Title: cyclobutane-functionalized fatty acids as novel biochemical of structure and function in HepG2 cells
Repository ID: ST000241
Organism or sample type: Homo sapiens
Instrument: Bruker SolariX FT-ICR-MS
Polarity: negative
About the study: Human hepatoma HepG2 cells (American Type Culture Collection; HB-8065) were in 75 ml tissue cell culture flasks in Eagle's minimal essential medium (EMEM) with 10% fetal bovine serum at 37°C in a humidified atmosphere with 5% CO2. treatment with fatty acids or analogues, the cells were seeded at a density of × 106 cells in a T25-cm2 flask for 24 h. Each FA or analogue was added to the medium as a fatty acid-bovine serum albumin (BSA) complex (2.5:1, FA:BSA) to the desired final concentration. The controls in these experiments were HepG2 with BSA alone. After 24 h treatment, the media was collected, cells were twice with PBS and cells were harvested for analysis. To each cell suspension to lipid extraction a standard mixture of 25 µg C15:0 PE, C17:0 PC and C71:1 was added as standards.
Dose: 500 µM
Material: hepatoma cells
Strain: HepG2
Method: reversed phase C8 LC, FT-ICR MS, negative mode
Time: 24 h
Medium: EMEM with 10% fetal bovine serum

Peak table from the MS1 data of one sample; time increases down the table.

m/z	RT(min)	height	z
671.066	0.18	8.5e4	-
827.083	0.27	6.7e4	-
670.072	1.28	1.2e5	-
649.640	2.36	6.8e4	-
671.067	2.69	9.8e4	-
827.083	2.74	9.2e4	-
1741.595	3.42	8.6e4	-
649.484	4.50	7.8e4	-
827.082	4.51	8.7e4	-
670.072	4.56	1.1e5	-
671.068	6.13	8.1e4	-
827.081	6.14	8.2e4	-
650.288	6.23	7.3e4	-
827.082	6.96	1.1e5	-
671.068	8.83	7.6e4	-
671.068	9.92	6.8e4	-
827.082	9.94	8.4e4	-
981.099	10.02	8.2e4	-
650.366	10.40	8.0e4	-
649.897	10.44	6.3e4	-
827.081	10.98	6.3e4	-
459.196	11.10	7.5e4	-
827.082	11.37	8.8e4	-
650.353	11.65	9.1e4	-
671.068	11.92	7.9e4	-
459.196	12.21	5.1e4	-
671.067	12.40	8.1e4	-
827.083	12.55	1.1e5	-
671.067	12.62	9.6e4	-
650.543	12.92	8.6e4	-
671.068	13.40	9.1e4	-
671.067	13.49	8.4e4	-
827.081	13.52	9.7e4	-
265.146	14.03	1.2e5	-
671.067	14.62	8.6e4	-
671.069	14.81	7.4e4	-
831.573	14.85	1.1e5	-
671.068	15.18	9.0e4	-
311.166	15.33	8.8e4	-
671.067	15.43	8.5e4	-
827.083	15.59	1.1e5	-
671.068	15.72	1.2e5	-
827.083	15.81	7.2e4	-
856.583	15.92	9.1e4	-
671.067	16.05	8.3e4	-
387.229	16.08	9.0e4	-
808.576	16.22	1.2e5	-
857.650	16.22	1.0e5	-
832.586	16.37	9.9e4	-
385.234	16.52	9.4e4	-
827.081	16.64	8.3e4	-
445.311	16.91	5.9e4	-
671.067	17.04	8.7e4	-
512.291	17.05	1.1e5	-
792.519	17.07	8.3e4	-
856.584	17.08	8.6e4	-
339.197	17.16	1.2e5	-
857.651	17.37	8.1e4	-
856.584	17.47	1.1e5	-
301.215	17.50	1.1e5	-
857.651	17.50	1.1e5	-
827.086	17.50	9.6e4	-
150.763	17.58	8.1e4	-
323.256	17.68	8.6e4	-
326.275	17.91	1.2e5	-
159.435	17.95	8.3e4	-
489.294	18.26	9.1e4	-
827.084	18.34	1.1e5	-
375.271	18.62	1.2e5	-
425.265	18.77	1.1e5	-
379.260	18.79	9.3e4	-
827.082	18.86	1.1e5	-
401.286	18.94	8.7e4	-
671.067	19.02	9.7e4	-
268.874	19.05	6.6e4	-
833.588	19.10	1.0e5	-
827.088	19.11	1.1e5	-
542.327	19.22	8.4e4	-
480.292	19.29	1.1e5	-
180.115	19.29	7.2e4	-
482.309	19.32	8.5e4	-
975.612	19.38	1.1e5	-
160.107	19.38	1.0e5	-
918.617	19.38	8.7e4	-
827.083	19.46	8.0e4	-
858.600	19.47	9.4e4	-
831.637	19.50	1.2e5	-
804.557	19.53	8.4e4	-
806.551	19.61	8.0e4	-
557.485	19.64	9.8e4	-
651.533	19.71	9.5e4	-
827.084	19.71	9.4e4	-
671.067	19.73	1.2e5	-
511.465	19.73	7.8e4	-
802.539	19.74	8.9e4	-
803.608	19.85	9.4e4	-
720.465	19.89	6.6e4	-
804.555	19.94	8.3e4	-
793.523	20.00	9.8e4	-
282.250	20.01	9.7e4	-
